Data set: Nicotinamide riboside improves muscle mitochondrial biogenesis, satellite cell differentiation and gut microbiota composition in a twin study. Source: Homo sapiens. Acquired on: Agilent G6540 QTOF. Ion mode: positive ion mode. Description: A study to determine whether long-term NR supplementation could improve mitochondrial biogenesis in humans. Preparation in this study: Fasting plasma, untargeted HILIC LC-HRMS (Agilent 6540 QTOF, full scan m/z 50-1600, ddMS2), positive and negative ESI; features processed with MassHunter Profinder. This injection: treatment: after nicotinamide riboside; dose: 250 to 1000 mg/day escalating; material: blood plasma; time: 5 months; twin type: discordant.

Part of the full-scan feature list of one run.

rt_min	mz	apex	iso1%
5.53	219.027	1.6e4	-
5.54	141.066	6.7e3	-
5.54	123.085	4.1e3	-
5.59	126.022	7.6e3	-
5.59	194.118	5.3e3	-
5.59	398.032	3.6e3	-
5.59	420.015	3.1e3	-
5.59	295.001	2.4e3	-
5.59	148.003	2.2e3	-
5.61	104.070	8.1e3	6
5.61	169.986	4.7e3	-
5.66	64.016	7.0e3	-
5.67	224.128	1.1e4	14
5.67	226.952	4.3e3	-
5.71	122.081	1.3e5	5
5.72	104.071	8.5e3	-
5.78	132.077	4.3e5	5
5.78	263.147	2.7e4	-
5.78	154.059	8.1e3	-
5.78	285.128	2.7e3	-
5.85	122.081	8.3e4	4
5.85	90.055	4.7e4	4
5.85	104.071	5.4e3	-
5.87	217.130	6.0e3	-
5.87	189.124	5.1e3	-
5.91	129.066	1.1e5	7
5.91	83.060	4.4e3	-
5.92	118.061	1.3e4	-
5.94	147.113	2.3e3	-
5.99	120.066	6.2e4	6
5.99	74.060	9.7e3	-
5.99	102.055	6.2e3	-
6.03	175.108	6.6e3	15
6.09	134.081	4.1e3	-
6.11	76.039	8.3e3	-
6.16	269.125	4.2e3	-
6.26	166.053	3.4e3	-
6.29	191.040	3.0e3	-
6.31	147.077	5.3e5	6
6.31	130.050	1.3e5	6
6.31	169.058	1.8e4	-
6.31	84.044	6.3e3	-
6.31	185.032	4.6e3	-
6.31	101.071	4.0e3	-
6.31	229.118	3.0e3	-
6.31	191.114	2.8e3	-
6.31	365.106	2.6e3	-
6.31	410.050	2.6e3	-
6.32	478.037	2.2e3	28
6.36	122.081	2.2e4	-
6.36	106.050	5.0e3	-
6.37	188.175	2.3e3	-
6.42	258.110	3.1e4	9
6.42	133.061	2.6e4	6
6.42	715.007	3.8e3	-
6.42	479.069	2.7e3	27
6.42	87.055	2.6e3	-
6.44	347.017	3.0e4	16
6.44	315.080	1.4e4	14
6.44	693.026	1.3e4	25
6.44	346.009	1.2e4	-
6.45	293.098	9.6e4	12
6.45	692.019	9.1e3	-
6.45	1039.034	6.6e3	38
6.45	1037.025	3.4e3	-
6.45	160.061	2.3e3	-
6.46	147.113	7.0e3	12
6.46	1038.028	6.0e3	-
6.46	691.020	2.6e3	-
6.47	714.001	2.6e3	-
6.47	1060.011	2.4e3	-
6.49	170.093	5.8e4	9
6.49	124.087	4.6e3	-
6.52	368.999	4.5e3	-
6.54	148.061	1.5e4	8
6.55	176.103	1.1e5	7
6.55	159.077	2.2e4	10
6.55	522.112	3.2e3	25
6.56	198.085	3.9e3	-
6.56	198.127	2.3e3	-
6.56	219.097	2.2e3	-
6.58	203.151	1.2e4	10
6.74	217.082	1.2e4	8
6.96	189.160	7.4e3	-
6.99	156.077	1.8e5	7
6.99	110.071	9.3e3	10
6.99	178.059	4.3e3	-
7.00	161.128	6.5e3	20
7.03	189.135	4.3e3	-
7.07	170.093	5.2e4	8
7.15	175.119	1.1e5	7
7.29	147.113	7.1e4	7
7.29	130.086	9.0e3	11
7.35	133.097	1.5e4	-
7.35	116.071	4.5e3	-
7.60	151.035	5.6e3	15
7.69	349.017	8.1e3	15
7.91	241.031	3.2e3	-
7.95	293.098	1.0e4	14
7.95	263.087	2.3e3	-
